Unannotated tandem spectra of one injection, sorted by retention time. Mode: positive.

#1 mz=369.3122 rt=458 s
107.081 245
149.133 181
200.137 240
216.908 196
226.211 191
228.188 196
232.921 196
272.286 225
279.087 240
289.131 196
290.181 220
297.179 235
301.177 240
302.172 196
303.197 250
309.222 196
312.922 235
313.162 176
319.263 215
319.694 176
325.276 176
338.302 186
343.863 181
347.868 211
348.250 274
352.351 196
367.084 176
367.149 186
367.258 999
367.351 196

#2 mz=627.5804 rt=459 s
210.898 46
220.935 49
226.819 42
253.279 41
262.968 70
265.167 41
273.187 45
288.921 89
291.111 41
309.037 44
321.237 71
322.239 41
325.269 999
326.275 176
327.225 47
327.284 35
329.240 49
332.219 45
426.093 46
452.538 59
456.352 47
468.261 41
471.290 62
513.235 40
515.068 49
539.254 42
547.996 44
578.412 45
590.382 46
607.229 62
608.333 40
614.489 55
624.540 40
625.338 159
625.605 45

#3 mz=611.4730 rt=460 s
120.089 561
123.940 438
171.080 438
216.110 483
247.175 516
279.191 685
280.095 449
307.161 550
309.190 528
321.236 561
339.221 516
341.067 505
343.180 505
354.315 438
360.071 550
360.838 471
364.203 449
374.176 449
392.312 640
428.870 505
432.687 494
437.411 494
449.262 539
476.286 449
506.789 483
508.350 528
518.746 595
522.588 460
569.433 460
582.429 505
590.362 483
592.526 494
600.801 516
609.269 573
609.334 999
609.393 628

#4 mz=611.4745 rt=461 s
133.981 746
135.054 506
152.904 708
247.134 443
305.203 556
309.163 531
321.204 443
325.264 999
326.278 544
337.098 455
353.215 493
359.139 519
398.192 493
420.825 493
466.312 531
496.856 455
502.243 455
507.293 405
528.149 519
538.486 506
547.060 506
556.438 481
563.002 531
579.633 468
581.424 405
582.418 455
609.398 430
609.461 417

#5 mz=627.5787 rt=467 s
158.966 57
198.849 52
220.937 70
243.739 65
280.196 57
301.177 54
318.705 52
319.221 50
321.234 163
322.231 77
324.939 80
325.271 999
326.272 142
327.277 118
328.678 53
374.292 63
403.301 70
406.826 63
411.108 73
477.198 73
523.285 67
589.382 59
605.445 77
608.677 56
624.342 66
625.297 97
625.362 54

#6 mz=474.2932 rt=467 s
108.949 372
130.032 601
165.125 381
187.021 372
213.069 364
215.169 406
236.957 390
246.962 415
264.002 432
271.197 372
295.302 364
303.245 364
322.750 440
326.291 364
345.363 466
359.229 432
389.786 525
395.184 483
401.982 415
403.296 474
407.359 364
408.811 398
409.187 567
423.983 364
428.161 390
438.286 398
445.280 440
450.005 423
452.707 423
464.934 364
471.091 390
471.324 559
471.419 372
472.124 390
472.253 999
472.482 372

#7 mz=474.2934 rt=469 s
135.056 478
157.079 415
158.958 457
174.050 478
180.147 521
182.159 425
191.972 542
202.962 616
211.037 584
214.804 500
226.945 531
242.937 574
246.957 436
263.981 765
274.174 489
274.702 478
279.183 457
313.200 457
325.240 436
329.161 563
330.249 595
331.092 616
337.877 584
360.282 468
363.178 489
392.163 478
407.323 446
414.857 500
428.182 436
432.232 425
455.859 584
460.391 457
462.187 510
472.250 754
472.318 999
472.375 457

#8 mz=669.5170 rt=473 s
203.113 348
230.793 571
233.158 321
261.177 321
282.248 464
321.197 357
321.233 321
325.269 339
330.901 357
357.244 330
367.268 321
393.860 482
397.324 321
407.251 401
422.841 401
424.820 401
430.088 437
515.760 419
552.834 410
552.909 410
555.819 410
563.934 339
586.709 375
587.258 437
605.264 375
607.499 383
615.319 401
633.511 392
636.360 401
639.487 366
640.398 464
641.421 392
650.348 357
661.604 500
667.216 339
667.414 999

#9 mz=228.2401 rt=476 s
97.099 620
119.081 827
128.949 603
141.088 706
163.953 775
177.160 672
183.861 603
185.075 999
190.928 809
206.934 740
210.226 740
212.152 706

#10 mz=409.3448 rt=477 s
139.071 532
158.956 635
198.106 571
199.150 571
221.859 493
226.960 584
232.930 519
242.835 467
249.018 675
276.004 597
285.168 519
285.874 519
287.195 467
331.226 675
339.181 610
342.164 610
360.687 506
362.216 623
365.150 597
376.319 661
393.315 623
395.366 506
400.878 480
404.232 545
406.311 597
407.286 999

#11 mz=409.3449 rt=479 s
111.118 581
150.978 607
172.037 567
173.093 540
180.816 581
187.133 554
194.090 581
196.022 554
219.037 540
220.163 554
243.186 581
245.104 594
257.219 635
259.205 715
263.785 607
267.939 689
276.930 648
292.293 567
299.242 662
299.823 594
308.785 581
321.732 756
325.258 554
336.331 607
339.279 554
343.261 554
345.981 715
361.708 999
364.864 662
367.897 689
369.349 864
383.875 621
390.304 702
395.294 554
407.188 769
407.283 945

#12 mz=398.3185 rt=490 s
101.005 999
101.093 655
187.114 655
189.091 917
210.065 688
228.036 737
232.151 573
238.833 753
241.161 590
268.145 671
269.715 688
276.772 770
281.050 590
285.105 688
297.061 606
310.130 721
332.104 622
355.228 639
355.697 786
375.993 688
387.151 901

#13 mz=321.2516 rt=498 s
107.081 275
119.083 335
123.113 295
137.069 342
151.145 315
161.131 335
165.128 302
168.100 375
177.089 275
177.168 335
189.898 302
193.124 335
195.777 382
198.126 261
206.906 349
208.938 268
209.108 402
209.148 329
220.935 295
223.168 322
233.112 261
234.900 248
253.318 282
255.082 275
275.032 248
277.228 322
278.918 349
279.194 422
279.231 999
279.267 282
286.093 288
289.907 268
295.158 302
299.911 416
305.221 322
319.327 315

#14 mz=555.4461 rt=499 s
165.169 140
211.064 93
216.145 150
227.045 103
235.126 91
249.138 109
256.075 106
292.893 91
292.917 111
294.934 91
299.125 132
300.922 96
304.124 91
334.258 106
341.053 106
344.270 106
348.232 111
360.162 109
371.652 135
375.402 127
388.271 93
398.273 109
419.193 124
419.876 93
430.137 106
439.834 106
441.200 135
442.137 122
466.769 96
470.949 96
478.477 129
484.881 122
519.791 93
533.093 98
553.257 999
553.381 98

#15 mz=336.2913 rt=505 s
131.003 213
132.999 228
149.010 355
167.128 253
176.967 213
178.123 218
187.130 999
196.134 213
205.140 482
206.151 522
224.156 253
225.117 208
228.853 208
248.912 299
264.316 335
273.697 248
281.126 248
281.214 299
299.229 238
300.072 314
316.775 223
327.776 228
329.667 223
331.179 284
333.378 264
334.271 375

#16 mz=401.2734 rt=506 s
118.136 308
121.070 300
218.169 325
253.147 316
255.203 383
256.103 308
257.114 325
262.920 316
279.197 425
280.796 300
281.213 999
283.199 691
295.203 383
297.212 849
298.207 316
299.180 316
299.222 383
315.222 724
317.246 333
318.240 375
321.365 541
325.244 358
327.149 350
335.205 308
336.266 475
339.295 308
345.763 333
355.250 683
355.749 308
373.263 624
374.261 325
381.189 358
388.345 491
398.276 308
399.214 333
399.250 325

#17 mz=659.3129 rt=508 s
166.982 34
179.110 34
188.915 30
207.175 28
226.945 26
245.105 26
259.924 25
268.954 31
271.788 26
277.245 28
290.911 31
317.151 26
321.237 36
322.201 34
339.145 32
339.286 999
340.289 380
341.288 57
345.270 28
354.279 26
359.237 43
362.921 26
387.092 29
411.294 26
430.905 43
469.262 27
493.332 26
534.781 32
548.850 29
567.792 25
579.783 25
601.778 26
604.775 32
608.343 29
625.860 31
657.081 32

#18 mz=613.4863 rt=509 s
155.004 999
205.894 649
263.133 754
292.893 754
294.175 964
305.242 701
314.841 789
321.237 841
337.962 666
339.278 701
349.307 613
362.929 613
399.298 649
410.923 859
470.021 806
476.833 684
477.442 736
493.328 613
517.479 736
546.200 754
565.665 771
566.418 649
573.822 613
581.750 508
605.671 789

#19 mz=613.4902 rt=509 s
156.980 883
295.181 999
345.387 854

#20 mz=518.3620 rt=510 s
220.037 386
226.943 330
263.182 377
270.314 349
270.337 377
311.798 358
337.875 415
338.947 349
414.827 396
454.252 339
467.906 358
471.879 452
475.158 377
486.255 452
507.854 330
510.886 462
514.180 575
515.355 622
515.393 688
516.396 999

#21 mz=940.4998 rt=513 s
299.152 410
391.187 791
423.217 460
490.198 575
500.257 546
517.204 525
535.209 503
536.225 489
567.273 439
567.309 532
568.246 633
613.481 439
631.375 496
645.324 482
671.287 503
703.333 654
721.346 654
722.347 554
756.273 439
758.275 561
794.322 776
826.350 417
826.394 482
829.356 431
846.442 575
872.407 410
878.465 431
879.490 439
890.418 805
892.425 841
894.461 424
895.492 474
908.432 855
922.436 776
923.445 999
924.460 604

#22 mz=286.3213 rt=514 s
184.885 784
220.926 686
228.916 960
229.109 902
246.175 999
248.271 803
263.902 706
266.183 803
269.198 843
284.290 568
284.336 823

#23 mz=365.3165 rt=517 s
47.934 218
111.114 251
140.071 224
149.007 240
156.978 240
158.963 480
159.967 213
163.149 240
197.077 197
203.085 267
226.951 999
263.143 284
275.122 213
285.908 213
286.316 207
300.928 235
311.210 278
316.220 240
323.882 224
336.368 251
343.129 284
344.092 229
346.026 191
352.005 207
356.816 202
362.239 267
363.183 257
363.282 360

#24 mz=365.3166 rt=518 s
98.104 537
146.067 512
158.960 786
189.159 687
219.211 599
226.952 462
228.953 500
253.173 537
253.195 624
260.021 500
285.219 500
286.306 450
301.179 612
308.919 475
317.162 462
321.145 475
326.154 487
344.163 450
344.898 462
344.987 549
345.882 524
348.285 512
350.804 537
363.236 999
363.288 325

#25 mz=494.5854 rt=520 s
156.950 752
183.174 558
207.064 571
211.203 558
235.849 532
270.317 558
288.917 999
319.381 480
335.752 519
362.925 739
383.837 519
393.679 467
455.393 532
460.828 674
462.548 454
475.376 545
491.530 467
492.382 558
492.570 493

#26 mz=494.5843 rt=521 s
161.104 624
180.030 838
226.946 695
271.312 785
282.229 802
288.922 678
320.859 749
342.194 660
344.237 999
356.910 642
415.227 660
445.139 660
449.423 588
450.821 802
452.310 624

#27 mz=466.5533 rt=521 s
111.116 654
159.132 799
162.992 854
239.116 872
242.275 799
262.923 636
268.155 745
294.223 727
295.006 818
313.215 999
324.965 672
360.332 654
409.367 745
413.339 818
422.343 981
425.445 654
443.121 690

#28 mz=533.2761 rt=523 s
105.064 141
119.083 155
173.125 162
197.992 145
239.156 155
299.991 145
330.909 152
331.916 159
397.206 172
430.175 148
448.213 148
455.202 152
458.250 162
461.209 165
462.244 148
462.831 210
463.328 165
466.344 145
470.233 159
471.205 169
473.233 272
485.200 141
487.241 210
489.242 310
489.281 376
498.221 165
500.225 413
501.233 183
504.248 152
515.245 999
516.247 455
517.247 520
518.226 286
527.370 152
530.469 183
531.421 220

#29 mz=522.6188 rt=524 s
191.171 480
199.210 403
207.130 461
219.088 490
252.878 442
260.258 442
265.243 471
265.969 394
266.850 374
270.316 999
273.191 346
297.105 403
308.038 384
313.188 432
315.329 413
317.904 509
324.904 422
343.329 394
358.337 422
379.153 422
414.365 422
415.204 432
418.752 605
422.139 384
437.051 365
437.971 403
444.183 682
451.017 355
459.348 355
478.182 432
486.865 490
490.319 528
499.012 422
519.344 480
520.023 442
520.572 365

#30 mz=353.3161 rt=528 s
97.103 624
147.086 812
159.034 922
179.113 765
186.945 703
197.027 609
220.944 578
226.959 562
249.147 578
257.715 734
268.950 593
276.173 999
282.908 609
285.888 718
288.920 687
295.159 609
302.263 703
303.198 640
308.897 593
310.165 640
311.224 609
313.159 609
313.197 781
313.250 703
313.294 624
313.846 671
318.844 703
322.265 671
331.303 640
331.912 609
336.266 656
350.289 922
350.341 703
350.789 843
351.191 578
351.283 749

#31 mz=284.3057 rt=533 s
89.091 539
95.090 605
102.090 513
111.111 539
128.110 670
133.102 578
142.118 591
148.975 552
149.133 999
178.953 802
184.188 539
195.173 736
202.784 762
202.909 605
205.138 605
220.929 552
222.138 486
223.204 657
229.161 723
239.920 513
240.910 500
242.253 486
247.235 565
251.187 683
254.174 591
258.841 670
259.219 513
265.258 486
268.313 578
282.178 591
282.280 881

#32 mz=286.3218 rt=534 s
113.067 74
113.130 59
165.025 54
165.127 69
182.183 60
184.874 63
202.008 63
208.949 56
216.265 59
217.748 89
218.889 54
220.930 47
233.094 69
241.173 77
254.767 66
268.301 53
269.295 72
283.828 54
284.137 66
284.293 999

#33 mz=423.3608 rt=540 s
181.153 354
183.206 314
187.103 298
188.079 298
195.120 427
218.922 282
219.057 379
220.890 290
220.929 435
220.961 322
221.210 290
226.948 387
263.995 379
288.919 999
289.927 314
307.670 362
318.897 314
344.262 314
353.302 556
354.024 443
354.230 322
354.297 370
357.259 298
359.202 314
365.439 354
375.205 282
375.301 379
377.858 362
385.843 322
403.268 282
421.182 354
421.297 443
421.336 298

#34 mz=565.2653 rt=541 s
62.924 245
144.977 245
158.958 283
188.109 226
226.955 674
235.130 999
263.123 245
294.949 377
314.212 302
324.864 236
325.240 236
362.920 565
366.314 236
408.215 212
411.810 217
421.216 245
422.767 226
423.107 217
429.988 226
450.818 226
452.227 462
453.222 269
463.163 311
475.260 250
477.271 226
479.256 236
494.261 221
503.243 372
504.807 240
519.290 231
521.202 217
521.250 401
522.264 240
523.276 221
550.223 236
562.858 250

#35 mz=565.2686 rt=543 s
158.961 454
201.022 168
226.948 421
235.130 600
236.132 304
238.144 179
251.161 176
294.940 252
329.663 190
336.112 176
362.930 172
403.300 179
405.718 161
420.099 227
420.227 278
421.239 300
430.912 212
431.921 267
432.227 198
436.887 205
448.221 165
449.209 179
452.216 359
459.182 267
460.233 165
461.222 165
463.186 223
464.219 168
477.266 187
491.202 271
492.207 296
503.243 999
521.252 491
522.252 278
537.251 285
558.651 172

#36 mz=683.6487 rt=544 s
193.049 93
226.951 83
298.918 79
333.098 86
349.202 86
350.862 69
352.254 81
353.300 999
354.301 449
355.308 69
357.240 63
370.830 83
393.717 74
409.213 63
451.809 69
489.250 67
504.440 72
511.352 70
551.743 83
592.919 86
606.708 69
635.134 76
636.017 67
637.479 72
641.188 67
643.074 62
645.635 67
657.830 79
681.448 134
681.488 63

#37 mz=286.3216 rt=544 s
103.068 142
109.096 170
109.933 166
110.044 182
134.994 178
146.115 186
151.978 162
159.129 158
163.150 190
169.198 158
172.944 142
197.997 154
203.067 186
211.243 190
218.913 182
220.936 631
225.909 150
238.962 178
243.226 146
266.183 166
268.299 218
284.291 999
284.325 328

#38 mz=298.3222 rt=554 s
88.117 56
95.086 88
98.971 88
133.104 56
138.176 56
152.882 59
184.890 70
189.158 72
190.164 64
207.169 67
210.225 67
214.912 80
216.042 69
238.248 75
252.877 70
256.261 999
257.266 466
258.264 145
261.035 78

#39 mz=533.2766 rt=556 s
123.118 253
149.041 360
158.963 273
229.193 353
235.130 320
265.962 320
276.149 287
285.097 280
288.931 366
295.186 253
325.269 327
329.988 253
382.258 240
410.838 293
415.409 233
432.213 280
433.250 306
435.256 260
446.251 240
451.209 240
462.226 233
462.264 413
470.806 360
474.238 287
490.229 280
490.268 333
491.242 260
492.253 246
505.253 999
506.259 853
518.221 240
528.790 246
530.379 253
530.466 453
531.377 246
531.463 246

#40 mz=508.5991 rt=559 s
109.103 538
111.116 576
121.103 602
141.126 589
148.122 628
165.044 563
165.161 576
186.225 551
189.164 512
207.168 551
225.189 487
226.950 999
237.994 781
277.285 730
288.922 500
304.893 628
306.898 474
368.272 538
370.200 692
373.888 615
376.870 512
389.279 602
396.365 909
397.324 563
414.056 512
427.294 692
438.200 487
441.318 487
446.749 576
448.252 653
452.357 563
486.808 743
489.375 768
492.308 487
505.345 576
505.454 896

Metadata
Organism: Cyanobacteria
Mass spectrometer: maXis
Preparation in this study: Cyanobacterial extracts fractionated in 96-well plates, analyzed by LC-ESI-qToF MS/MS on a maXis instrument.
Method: LC-ESI-qToF MS/MS, maXis
Title: Cyanobacteria
MassIVE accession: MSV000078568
